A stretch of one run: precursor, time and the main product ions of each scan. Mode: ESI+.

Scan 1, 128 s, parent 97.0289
peaks = {78.9990: 100}

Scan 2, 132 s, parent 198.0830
peaks = {132.0448: 2, 141.0514: 1, 145.0151: 1, 145.0538: 1, 154.0571: 6, 167.0625: 1, 175.0286: 2, 176.0693: 16, 177.0685: 1, 181.0394: 1, 189.0445: 1, 193.0395: 1, 198.0831: 100}

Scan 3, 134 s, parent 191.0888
peaks = {84.0117: 55, 125.0431: 65, 125.9856: 100, 130.9993: 63, 132.1018: 55, 134.9442: 63, 135.0207: 46, 136.9358: 59, 138.0539: 70, 146.0686: 76, 156.9560: 51, 161.0407: 63, 162.0052: 98, 163.0275: 55, 164.0738: 81, 172.9660: 69, 174.9947: 50, 191.0927: 93}

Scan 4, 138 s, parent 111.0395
peaks = {74.9732: 20, 79.0174: 34, 88.0229: 100, 97.0299: 36, 100.0339: 31}

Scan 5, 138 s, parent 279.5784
peaks = {175.9354: 24, 183.0052: 22, 183.0784: 61, 184.9404: 23, 193.9494: 36, 194.9047: 28, 203.0195: 24, 207.0109: 19, 221.9088: 16, 226.9527: 18, 230.9322: 21, 233.0668: 20, 236.0490: 19, 237.0699: 22, 249.9460: 33, 251.0789: 28, 256.9267: 21, 259.0662: 26, 260.9194: 100, 269.0770: 26, 269.9201: 68, 277.0776: 23}

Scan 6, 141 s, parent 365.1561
peaks = {110.0661: 7, 187.9051: 16, 194.9118: 10, 220.1007: 13, 226.0329: 12, 226.9429: 5, 241.9352: 13, 252.0805: 10, 255.0139: 8, 264.8668: 11, 302.8883: 17, 305.1810: 7, 321.1189: 15, 330.9947: 13, 336.9135: 7, 337.9180: 7, 340.9073: 11, 346.0729: 13, 348.1070: 8, 359.2483: 8, 363.1622: 73, 365.1567: 100}

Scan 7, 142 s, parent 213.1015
peaks = {123.0258: 82, 124.0591: 68, 132.0900: 61, 133.9805: 43, 138.0598: 72, 143.9960: 38, 149.0401: 66, 160.0707: 100, 164.9289: 54, 165.0589: 43, 166.0905: 38, 168.0768: 44, 173.9322: 49, 175.0538: 58, 182.1170: 56, 182.9334: 51, 183.9492: 61, 193.0670: 67, 194.1109: 38, 194.9041: 39, 195.1202: 67, 205.0663: 58}

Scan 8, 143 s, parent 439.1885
peaks = {163.0309: 3, 209.0914: 3, 231.0986: 4, 247.8768: 4, 275.8681: 3, 287.0887: 4, 307.1046: 6, 341.3949: 4, 345.3358: 4, 347.9278: 4, 349.0966: 4, 351.1429: 4, 372.8492: 4, 375.3111: 4, 381.8563: 5, 392.0941: 5, 400.3628: 6, 405.1789: 4, 423.2485: 3, 428.8459: 5, 437.1602: 4, 439.1894: 100}

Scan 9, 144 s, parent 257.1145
peaks = {101.0641: 2, 154.0579: 3, 163.0282: 2, 167.0668: 13, 175.0336: 2, 176.0741: 3, 182.0671: 9, 189.0848: 2, 197.1196: 3, 200.9307: 2, 204.0841: 13, 205.0866: 3, 226.0689: 3, 231.0606: 2, 234.9500: 8, 235.0990: 6, 235.9746: 2, 236.9440: 2, 237.0622: 3, 239.1466: 12, 249.0809: 2, 257.1140: 100}

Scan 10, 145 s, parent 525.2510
peaks = {123.0802: 6, 184.9473: 8, 191.0732: 5, 214.9241: 6, 216.0903: 4, 277.8604: 4, 309.1134: 5, 320.8239: 6, 335.8110: 7, 337.0819: 4, 349.8992: 5, 374.8261: 4, 382.9214: 5, 404.4786: 4, 414.1357: 5, 417.8212: 6, 427.1015: 4, 429.8518: 5, 431.1578: 11, 466.4697: 6, 473.7898: 5, 525.2521: 100}

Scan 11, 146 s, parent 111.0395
peaks = {89.9878: 16, 96.0099: 76, 97.0288: 66, 100.0280: 9, 111.0365: 100}

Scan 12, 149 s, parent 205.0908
peaks = {100.9820: 1, 139.0518: 2, 152.0603: 2, 152.9534: 1, 161.0647: 13, 163.0265: 1, 179.0370: 2, 183.0777: 29, 184.0818: 2, 185.9727: 1, 186.9642: 1, 188.9738: 2, 189.0455: 3, 196.0825: 1, 205.0908: 100}

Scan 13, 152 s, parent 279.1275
peaks = {86.0973: 15, 166.0809: 6, 167.0199: 5, 182.0701: 18, 189.0421: 5, 189.0788: 5, 194.9045: 6, 198.0858: 10, 204.0834: 34, 211.0860: 9, 219.0699: 6, 224.8878: 6, 230.9310: 7, 245.0634: 5, 251.0802: 18, 251.9131: 8, 257.1094: 11, 263.0788: 12, 272.1303: 5, 277.0940: 5, 277.2045: 5, 279.1291: 100}

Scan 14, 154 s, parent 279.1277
peaks = {149.0404: 15, 154.0577: 13, 167.0645: 14, 182.0718: 36, 191.9727: 16, 193.0665: 28, 194.9054: 13, 196.1288: 12, 203.0385: 17, 205.9091: 12, 207.0674: 13, 226.0486: 17, 230.9290: 16, 231.1147: 15, 237.0288: 13, 246.0729: 19, 248.9510: 14, 250.9392: 21, 260.9181: 31, 269.9258: 23, 271.9294: 13, 279.1300: 100}

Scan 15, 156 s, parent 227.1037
peaks = {139.0512: 1, 161.0645: 3, 177.1210: 1, 183.0771: 6, 189.0420: 3, 191.9351: 1, 205.0917: 13, 207.0541: 2, 218.1080: 1, 227.1037: 100}

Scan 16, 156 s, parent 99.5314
peaks = {99.0059: 100, 99.5482: 5, 100.0238: 73}

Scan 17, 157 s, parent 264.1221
peaks = {107.0858: 1, 145.0498: 1, 152.0598: 3, 154.0546: 1, 161.0665: 1, 167.0648: 7, 174.0715: 4, 176.0699: 1, 189.0438: 1, 189.0775: 6, 190.0800: 1, 196.0829: 4, 198.0814: 2, 207.0533: 1, 211.0918: 3, 220.0967: 3, 233.0678: 4, 242.1098: 13, 244.1059: 1, 251.0806: 1, 262.1383: 1, 264.1221: 100}

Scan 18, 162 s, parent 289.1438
peaks = {89.0587: 10, 92.1082: 6, 123.1239: 5, 138.9814: 7, 159.0218: 5, 168.0651: 5, 177.0106: 5, 190.0808: 9, 192.0196: 5, 204.0983: 12, 205.0700: 5, 216.8944: 6, 235.0982: 6, 248.1306: 7, 258.2274: 6, 265.1244: 10, 266.1452: 5, 271.0397: 5, 278.9232: 5, 281.0779: 6, 287.1437: 35, 289.1443: 100}

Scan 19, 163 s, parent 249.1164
peaks = {159.0772: 2, 161.0657: 5, 174.0696: 2, 187.0851: 2, 189.0923: 1, 191.0529: 1, 202.0951: 1, 203.9244: 2, 204.0802: 3, 205.0917: 4, 206.0951: 1, 207.0509: 4, 212.9234: 2, 216.0786: 1, 222.9192: 2, 227.1042: 16, 231.0559: 1, 232.0994: 1, 233.0722: 4, 238.0657: 1, 239.9277: 1, 249.1158: 100}

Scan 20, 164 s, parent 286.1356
peaks = {92.0526: 4, 126.0456: 3, 136.9188: 2, 143.1182: 3, 156.0118: 41, 158.0078: 3, 161.0657: 3, 167.0651: 7, 169.0688: 3, 174.0696: 4, 189.0792: 14, 190.0772: 2, 191.0744: 3, 194.9305: 3, 196.0841: 3, 211.0847: 6, 212.0978: 4, 233.0689: 5, 249.0751: 3, 264.1234: 5, 277.0974: 2, 286.1362: 100}

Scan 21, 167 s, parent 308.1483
peaks = {118.0475: 1, 161.0597: 1, 167.0619: 1, 175.0304: 2, 181.0947: 1, 189.0465: 1, 196.0889: 2, 211.0889: 1, 219.0550: 2, 220.1017: 1, 233.0678: 2, 233.1051: 2, 251.0797: 1, 255.1178: 1, 263.0817: 2, 264.1195: 2, 274.1451: 1, 277.0929: 1, 286.1355: 11, 289.0975: 1, 306.1477: 1, 308.1491: 100}

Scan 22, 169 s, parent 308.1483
peaks = {95.0868: 3, 139.0497: 3, 161.0672: 12, 167.0646: 14, 180.0724: 3, 189.0767: 20, 196.0833: 17, 203.0565: 3, 203.1122: 3, 205.8709: 3, 207.0515: 4, 211.0928: 7, 233.0694: 3, 233.1026: 12, 240.1104: 3, 263.0824: 5, 266.0736: 3, 267.1566: 3, 286.1392: 5, 290.9004: 5, 306.1687: 5, 308.1495: 100}

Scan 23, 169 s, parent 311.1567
peaks = {85.0436: 8, 89.0620: 16, 133.0921: 14, 139.0559: 7, 145.0833: 18, 189.1108: 8, 195.1327: 7, 202.9544: 7, 207.1235: 7, 212.9249: 7, 233.1355: 8, 255.0499: 6, 258.8978: 6, 276.9044: 13, 277.1907: 7, 283.1749: 7, 291.9075: 8, 294.9206: 10, 302.1758: 8, 304.9451: 6, 309.1464: 14, 311.1583: 100}

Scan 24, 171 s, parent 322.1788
peaks = {89.0607: 100, 98.9769: 19, 101.0687: 14, 124.1170: 17, 133.0850: 52, 145.0855: 12, 159.0829: 10, 166.0908: 12, 173.0834: 16, 203.1118: 9, 217.1032: 24, 233.1414: 10, 251.1449: 13, 252.1610: 10, 268.0653: 11, 277.0944: 29, 289.9541: 10, 299.9115: 13, 304.9559: 10, 305.1582: 15, 308.8997: 15, 317.1606: 31}

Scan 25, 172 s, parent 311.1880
peaks = {89.0606: 61, 101.0568: 26, 107.0682: 13, 133.0876: 100, 133.1360: 15, 145.0843: 57, 177.1119: 25, 177.1767: 14, 181.0474: 14, 189.1147: 17, 193.1214: 13, 208.1339: 16, 231.0726: 19, 251.0836: 14, 258.9022: 19, 259.1329: 15, 265.0645: 13, 269.9174: 13, 288.1070: 19, 289.1727: 16, 295.1722: 14, 297.7859: 22}

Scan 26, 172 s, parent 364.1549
peaks = {137.0648: 6, 167.0727: 26, 182.0554: 6, 189.0400: 8, 195.1203: 9, 214.0534: 8, 218.1080: 8, 233.0687: 16, 236.8836: 9, 249.1175: 6, 251.0804: 11, 258.9099: 9, 277.0955: 11, 294.1030: 6, 305.1063: 7, 307.1084: 6, 314.1007: 8, 321.1153: 8, 341.1538: 100, 341.6520: 19, 342.1503: 11, 342.6594: 7}

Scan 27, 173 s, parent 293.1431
peaks = {157.0839: 1, 174.0732: 2, 183.0786: 3, 189.0441: 2, 193.0661: 2, 196.0863: 1, 205.0893: 2, 207.0545: 3, 209.0099: 1, 215.0572: 1, 218.0968: 4, 227.1011: 2, 231.0571: 1, 233.0684: 9, 234.0737: 2, 241.1162: 1, 249.1174: 4, 251.0824: 5, 252.0919: 1, 271.1307: 12, 277.0966: 7, 293.1434: 100}

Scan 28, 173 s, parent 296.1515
peaks = {89.0593: 6, 112.9946: 3, 151.0468: 5, 181.0483: 7, 183.0461: 3, 195.9018: 3, 202.1047: 2, 216.9903: 3, 230.0766: 4, 237.0388: 3, 240.1196: 2, 240.8745: 4, 243.1500: 3, 244.0249: 2, 246.0434: 3, 251.9378: 4, 273.1345: 4, 278.1054: 3, 286.1467: 4, 293.1354: 3, 294.1458: 11, 296.1500: 100}

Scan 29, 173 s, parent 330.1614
peaks = {167.0641: 5, 174.0783: 4, 181.0506: 4, 189.0783: 15, 196.0865: 10, 204.1020: 5, 207.0593: 4, 211.0920: 8, 233.1029: 8, 255.9780: 4, 270.9118: 4, 273.1054: 4, 276.9134: 7, 294.9140: 4, 307.1042: 4, 307.8807: 5, 308.1469: 7, 311.1015: 6, 312.9256: 10, 322.1837: 4, 323.1714: 4, 330.1606: 100}

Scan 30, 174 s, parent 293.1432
peaks = {123.1181: 15, 157.0528: 15, 159.0871: 16, 179.0095: 16, 202.0927: 25, 205.0924: 24, 206.8791: 25, 231.0498: 26, 240.9328: 24, 242.8989: 17, 247.8957: 18, 257.0836: 61, 263.9129: 16, 266.0919: 25, 269.9149: 20, 271.1308: 36, 276.9327: 30, 276.9547: 23, 283.0351: 18, 290.1691: 16, 291.0656: 18, 293.1418: 100}

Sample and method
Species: Homo sapiens
Instrument: maXis
Study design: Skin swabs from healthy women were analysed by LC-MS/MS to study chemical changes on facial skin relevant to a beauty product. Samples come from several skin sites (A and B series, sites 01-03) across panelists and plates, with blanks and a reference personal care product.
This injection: method: C18 reverse phase, ESI positive, maXis; extract: ethanol-water 1:1; clinical group: healthy; material: facial skin swab
Study: Shiseido skin samples
